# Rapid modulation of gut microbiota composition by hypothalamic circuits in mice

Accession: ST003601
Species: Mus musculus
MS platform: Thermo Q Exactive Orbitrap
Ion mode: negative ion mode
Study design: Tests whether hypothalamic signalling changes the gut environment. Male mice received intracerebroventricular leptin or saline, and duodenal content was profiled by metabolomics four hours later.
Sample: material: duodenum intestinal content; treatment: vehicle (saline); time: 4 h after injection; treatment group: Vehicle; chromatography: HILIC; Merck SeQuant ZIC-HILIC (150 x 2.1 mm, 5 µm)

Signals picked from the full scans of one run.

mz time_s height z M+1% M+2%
255.0182 156 1.3e5 - - -
249.0615 156 1.2e5 - - -
84.9436 156 1.2e5 - - -
115.0413 156 1.2e5 - - -
259.0224 156 1.2e5 - - -
124.0715 156 1.2e5 - - -
114.0209 156 1.1e5 - - -
116.9299 156 1.1e5 - - -
124.0165 156 1.1e5 - - -
237.0441 156 1.1e5 - - -
247.1186 156 1.0e5 - - -
284.0267 156 9.8e4 - - -
311.1687 156 9.6e4 - - -
552.2987 156 8.5e4 - - -
623.3812 156 8.5e4 - - -
177.0236 156 8.0e4 - - -
509.2397 156 8.0e4 - - -
334.1330 156 8.0e4 - - -
137.0255 156 7.6e4 - - -
325.1845 156 7.2e4 - - -
310.9319 156 7.1e4 - - -
69.0094 156 7.0e4 - - -
203.0568 156 6.9e4 - - -
391.2702 156 6.4e4 - - -
233.1033 156 6.3e4 - - -
543.2621 156 5.3e4 - - -
161.0829 156 4.9e4 - - -
158.0105 156 4.6e4 - - -
364.1800 159 8.7e5 - - -
223.0497 159 6.5e5 - - -
513.2522 159 5.6e5 - - -
193.0511 159 5.3e5 - - -
647.3449 159 5.1e5 1 38 -
250.0682 159 4.8e5 - - -
246.9918 159 4.7e5 - - -
206.9974 159 4.3e5 - - -
510.2893 159 3.8e5 1 37 -
202.0728 159 3.6e5 - - -
727.5297 159 3.0e5 - - -
144.9246 159 2.7e5 - - -
296.9814 159 2.6e5 - - -
128.0189 159 2.0e5 - - -
163.0412 159 1.8e5 - - -
217.0356 159 1.7e5 - - -
175.0620 159 1.7e5 - - -
369.2144 159 1.5e5 - - -
118.9053 159 1.2e5 - - -
139.0049 159 1.2e5 - - -
137.0368 159 1.2e5 - - -
116.9084 159 1.1e5 - - -
72.9932 159 9.1e4 - - -
100.0049 159 8.7e4 - - -
316.1516 159 7.8e4 - - -
138.9719 159 7.1e4 - - -
803.5254 159 6.4e4 - - -
156.0062 159 6.3e4 - - -
91.0009 163 4.5e5 - - -
110.0260 163 5.1e4 - - -
182.9973 166 2.3e5 - - -
187.0257 166 1.9e5 - - -
233.0127 166 1.6e5 - - -
419.2287 166 1.3e5 - - -
471.2418 166 7.2e4 - - -
309.1014 166 7.1e4 - - -
244.9855 166 5.4e4 - - -
134.0504 169 8.0e5 - - -
261.0070 169 4.4e5 1 8 -
182.9828 169 3.8e5 - - -
179.0029 169 3.5e5 - - -
164.0132 169 3.2e5 - - -
699.4991 169 2.9e5 - - -
414.1994 169 2.5e5 - - -
191.0319 169 1.7e5 - - -
507.2232 169 1.6e5 - - -
138.0572 169 1.4e5 - - -
308.0986 169 1.4e5 - - -
287.0075 169 1.1e5 - - -
166.0101 169 1.1e5 - - -
239.9974 169 9.6e4 - - -
129.0332 169 9.1e4 - - -
276.0546 169 6.6e4 - - -
182.9225 169 6.6e4 - - -
362.1645 169 5.9e4 - - -
312.0314 169 5.7e4 - - -
314.1721 169 4.7e4 - - -
136.0528 169 4.4e4 - - -
151.9999 169 4.3e4 - - -
344.0398 172 7.4e5 1 10 -
215.1041 172 4.8e5 - - -
328.1880 172 4.1e5 1 17 -
487.2369 172 2.0e5 1 30 -
401.1817 172 1.3e5 - - -
250.0752 172 9.9e4 - - -
443.1925 172 9.5e4 - - -
885.5522 172 2.9e4 - - -
90.9808 176 1.6e5 - - -
210.0568 176 1.4e5 - - -
162.8402 176 1.2e5 - - -
509.2756 176 1.2e5 - - -
100.9345 176 8.7e4 - - -
160.8431 176 8.6e4 - - -
336.1485 176 8.2e4 - - -
544.2023 176 8.1e4 - - -
91.0134 176 7.0e4 - - -
256.9939 176 6.5e4 - - -
390.1231 176 3.5e4 - - -
188.0106 176 3.3e4 - - -
140.9874 176 2.1e4 - - -
278.1066 179 1.6e5 - - -
183.0056 179 1.5e5 - - -
273.1089 179 1.2e5 - - -
162.0572 182 8.8e5 1 10 -
245.0125 182 5.6e5 - - -
705.3448 182 4.5e5 - - -
193.0360 182 4.1e5 - - -
165.0236 182 1.7e5 - - -
147.0310 182 1.5e5 - - -
197.9906 182 7.8e4 - - -
755.5261 182 3.9e4 - - -
139.0160 182 2.9e4 - - -
133.9930 185 4.6e5 - - -
343.0818 185 4.1e5 - - -
556.2967 185 2.1e5 1 38 -
91.0003 185 2.1e5 - - -
182.9782 185 1.2e5 - - -
219.9925 185 8.6e4 - - -
610.2748 185 8.4e4 - - -
228.9019 185 3.3e4 - - -
182.9819 189 3.5e5 - - -
303.0026 189 2.0e5 - - -
318.9321 189 2.0e5 - - -
479.1924 189 1.9e5 1 26 -
624.2536 189 1.3e5 - - -
153.0204 189 8.0e4 - - -
303.0833 192 6.9e4 - - -
68.9957 195 8.1e5 - - -
224.8039 195 4.7e5 - - -
226.8017 195 3.0e5 - - -
136.9926 195 1.8e5 - - -
485.2209 195 1.7e5 - - -
305.0812 195 6.7e4 - - -
110.0008 195 6.0e4 - - -
373.1731 195 5.5e4 - - -
184.9852 195 2.6e4 - - -
132.8690 198 7.4e5 - - -
223.0650 198 5.4e5 - - -
245.0125 198 5.3e5 - - -
261.0071 198 4.9e5 - - -
128.3212 198 3.4e5 - - -
134.8958 198 3.1e5 - - -
511.9588 198 2.8e5 - - -
555.3005 198 1.9e5 - - -
79.9567 198 1.4e5 - - -
126.0210 198 6.1e4 - - -
528.2621 201 8.4e5 - - -
527.2672 201 7.0e5 - - -
216.9815 201 5.9e5 - - -
531.2981 201 5.8e5 1 34 -
255.9921 201 5.5e5 - - -
245.9842 201 5.2e5 - - -
124.5755 201 4.6e5 - - -
296.9815 201 4.0e5 - - -
286.9994 201 3.4e5 - - -
221.0127 201 3.2e5 - - -
218.9656 201 2.5e5 - - -
130.9312 201 2.3e5 - - -
154.9997 201 2.2e5 - - -
547.2938 201 1.8e5 - - -
529.2829 201 1.7e5 - - -
116.9084 201 1.5e5 - - -
554.3164 201 1.5e5 - - -
155.8753 201 1.5e5 - - -
122.9770 201 1.4e5 - - -
91.9905 201 1.2e5 - - -
136.8928 201 1.2e5 - - -
166.0156 201 1.2e5 - - -
174.0239 201 1.0e5 - - -
177.0413 201 9.9e4 - - -
265.1477 201 9.5e4 - - -
273.0080 201 8.7e4 - - -
80.9655 201 7.7e4 - - -
167.0359 201 7.5e4 - - -
135.0213 201 6.8e4 - - -
157.8729 201 6.7e4 - - -
199.0731 204 4.0e5 - - -
553.3360 204 2.9e5 - - -
218.9974 204 2.9e5 - - -
120.9978 204 2.5e5 - - -
159.0310 204 2.5e5 - - -
723.4981 204 2.4e5 1 53 -
247.0029 204 2.1e5 - - -
599.3440 204 1.7e5 - - -
381.1012 204 1.7e5 - - -
90.9811 204 1.4e5 - - -
238.0214 204 1.3e5 - - -
133.0155 204 1.3e5 - - -
72.9932 204 1.0e5 - - -
118.9053 204 9.9e4 - - -
167.0393 204 9.6e4 - - -
100.0049 204 7.7e4 - - -
182.9234 204 5.7e4 - - -
69.0094 204 5.1e4 - - -
226.9969 208 6.7e5 1 7 26
695.4679 208 3.5e5 1 39 -
196.0081 208 2.1e5 - - -
91.0292 208 1.4e5 - - -
165.0314 208 6.5e4 - - -
160.8430 208 6.2e4 - - -
747.4983 208 4.7e4 - - -
163.0622 208 4.6e4 - - -
259.0221 208 4.5e4 - - -
90.9907 208 3.9e4 - - -
467.1920 211 7.7e5 1 25 -
66.0097 211 3.5e5 - - -
144.0677 211 3.4e5 - - -
116.0366 211 1.7e5 - - -
170.0469 211 1.6e5 - - -
497.2029 211 9.3e4 - - -
276.9887 211 9.0e4 - - -
189.0540 211 6.3e4 - - -
153.0316 211 4.9e4 - - -
137.0368 211 4.6e4 - - -
162.8952 211 4.0e4 - - -
190.0190 211 3.7e4 - - -
166.0518 211 3.6e4 - - -
166.9830 211 3.3e4 - - -
399.1667 211 3.1e4 - - -
116.0083 211 2.7e4 - - -
164.9873 214 7.3e5 - - -
239.0775 214 4.6e5 - - -
131.0361 214 3.4e5 - - -
251.0521 214 2.8e5 - - -
135.0313 214 2.5e5 - - -
247.0630 214 1.7e5 - - -
113.0257 214 1.5e5 - - -
263.0382 214 1.2e5 - - -
203.0566 214 1.0e5 - - -
182.0232 214 9.1e4 - - -
229.0097 214 8.5e4 - - -
293.1240 214 7.3e4 - - -
182.9752 214 6.2e4 - - -
183.0340 214 5.9e4 - - -
85.0299 214 5.5e4 - - -
701.5070 214 5.4e4 - - -
115.0221 214 5.3e4 - - -
159.0673 214 4.5e4 - - -
175.0032 214 4.4e4 - - -
156.0063 214 3.6e4 - - -
128.0188 214 3.2e4 - - -
140.9873 214 2.8e4 - - -
122.0261 214 2.5e4 - - -
209.0421 218 7.7e5 1 8 -
699.4993 218 3.3e5 - - -
169.0516 218 2.2e5 - - -
672.4697 218 2.1e5 1 28 -
187.0428 218 1.5e5 - - -
697.4830 218 1.3e5 1 48 -
485.1657 218 1.0e5 - - -
210.0262 218 8.4e4 - - -
850.3703 218 8.0e4 - - -
203.9977 218 7.5e4 - - -
161.0272 218 6.4e4 - - -
160.8980 218 4.3e4 - - -
167.0029 218 3.8e4 - - -
725.5078 218 2.7e4 - - -
134.8663 221 7.5e5 - - -
351.0692 221 4.8e5 1 15 -
245.9841 221 3.7e5 - - -
136.8643 221 3.4e5 - - -
182.9976 221 2.7e5 - - -
148.0251 221 2.2e5 - - -
130.0521 221 2.1e5 - - -
330.0242 221 1.8e5 - - -
183.0052 221 1.1e5 - - -
239.9974 221 1.0e5 - - -
286.0412 221 9.0e4 - - -
414.0647 221 8.4e4 - - -
296.0808 221 7.4e4 - - -
174.0419 221 5.8e4 - - -
138.8613 221 5.8e4 - - -
392.1421 221 5.8e4 - - -
154.0269 221 3.2e4 - - -
171.0787 221 3.0e4 - - -
119.0247 221 2.9e4 - - -
131.0474 224 8.0e5 - - -
232.0651 224 6.6e5 - - -
150.0362 224 5.2e5 - - -
265.0674 224 3.5e5 - - -
280.0783 224 2.0e5 - - -
88.0410 224 1.8e5 - - -
268.0306 224 1.7e5 - - -
236.0051 224 1.2e5 - - -
63.9925 224 1.1e5 - - -
107.9950 224 1.1e5 - - -
217.0834 224 1.0e5 - - -
124.9852 224 1.0e5 - - -
192.0345 224 9.9e4 - - -
302.1358 224 8.6e4 - - -
62.9853 224 6.4e4 - - -
717.4728 224 5.5e4 - - -
164.0479 224 4.0e4 - - -
80.9752 228 5.2e5 - - -
671.4657 228 4.7e5 - - -
304.0971 228 2.6e5 - - -
367.0932 228 2.0e5 - - -
700.5021 228 1.6e5 - - -
249.0366 228 1.4e5 - - -
333.0286 228 1.4e5 1 32 -
734.4625 228 9.9e4 - - -
444.2095 228 9.8e4 - - -
393.0645 228 7.7e4 - - -
165.0428 228 6.7e4 - - -
176.0032 228 5.8e4 - - -
112.9830 228 5.0e4 - - -
187.8616 228 4.5e4 - - -
375.2753 228 4.1e4 - - -
507.2054 228 4.0e4 - - -
204.9817 228 3.4e4 - - -
142.0520 231 4.8e5 - - -
186.0418 231 1.4e5 - - -
193.0361 231 1.3e5 - - -
181.9959 231 1.2e5 - - -
145.0154 231 5.9e4 - - -
340.0740 231 3.9e4 - - -
178.0520 231 2.8e4 - - -
102.0206 231 2.5e4 - - -
498.3052 234 6.3e5 - - -
90.9937 234 5.3e4 - - -
117.0570 234 5.3e4 - - -
115.0413 234 4.5e4 - - -
546.2561 234 3.3e4 - - -
118.0523 234 2.7e4 - - -
647.3436 237 9.1e4 - - -
648.3454 237 6.6e4 - - -
161.0107 237 3.3e4 - - -
498.3193 241 6.3e5 - - -
349.1507 241 6.3e4 - - -
182.9753 241 5.5e4 - - -
132.9930 244 8.2e5 - - -
258.9914 244 3.9e5 1 11 -
182.9976 244 2.6e5 - - -
498.3494 244 1.1e5 - - -
140.0113 244 7.2e4 - - -
249.0553 244 5.4e4 - - -
497.9959 244 5.1e4 - - -
277.5072 244 5.0e4 - - -
327.2330 244 3.8e4 - - -
79.9564 244 3.0e4 - - -
70.9484 244 2.2e4 - - -
484.2735 247 2.7e5 - - -
194.9976 247 2.3e5 - - -
176.0572 247 1.8e5 - - -
499.3305 247 1.4e5 - - -
507.2227 247 1.2e5 - - -
179.0359 250 6.3e4 - - -
69.9992 250 1.8e4 - - -
494.3124 254 9.6e4 - - -
183.0051 254 8.6e4 - - -
373.1729 254 8.0e4 - - -
329.0308 254 3.4e4 - - -
237.0442 257 3.9e4 - - -
758.3937 257 3.4e4 - - -
91.0183 257 2.6e4 - - -
128.0704 260 1.4e5 - - -
259.0932 260 8.8e4 - - -
485.2767 260 7.7e4 - - -
716.3817 263 1.3e5 - - -
765.3895 263 6.5e4 - - -
527.2673 263 4.2e4 - - -
229.0875 263 3.7e4 - - -
79.9566 263 3.2e4 - - -
556.3322 267 3.1e5 1 25 -
280.0784 267 8.0e4 - - -
545.2785 267 6.8e4 - - -
561.2742 267 4.6e4 - - -
68.9958 270 8.9e5 - - -
329.1030 270 4.1e5 1 22 -
218.0674 270 3.5e5 - - -
217.0834 270 3.5e5 - - -
528.2625 270 2.8e5 1 27 -
228.9851 270 2.6e5 - - -
510.2530 270 2.4e5 1 51 -
302.0661 270 9.4e4 - - -
769.5048 270 7.3e4 1 69 -
181.0187 270 4.2e4 - - -
135.0519 270 2.3e4 - - -
554.3164 273 6.2e5 1 35 -
773.5363 273 5.9e5 1 44 -
279.9952 273 5.4e5 - - -
533.1654 273 5.1e5 1 37 -
171.0089 273 5.1e5 - - -
775.5511 273 2.6e5 1 37 -
225.0630 273 2.3e5 - - -
160.0448 273 1.7e5 - - -
173.0059 273 1.6e5 - - -
251.0596 273 1.6e5 - - -
130.0522 273 1.5e5 - - -
270.1455 273 9.9e4 - - -
359.1573 273 9.9e4 - - -
324.0968 273 9.5e4 - - -
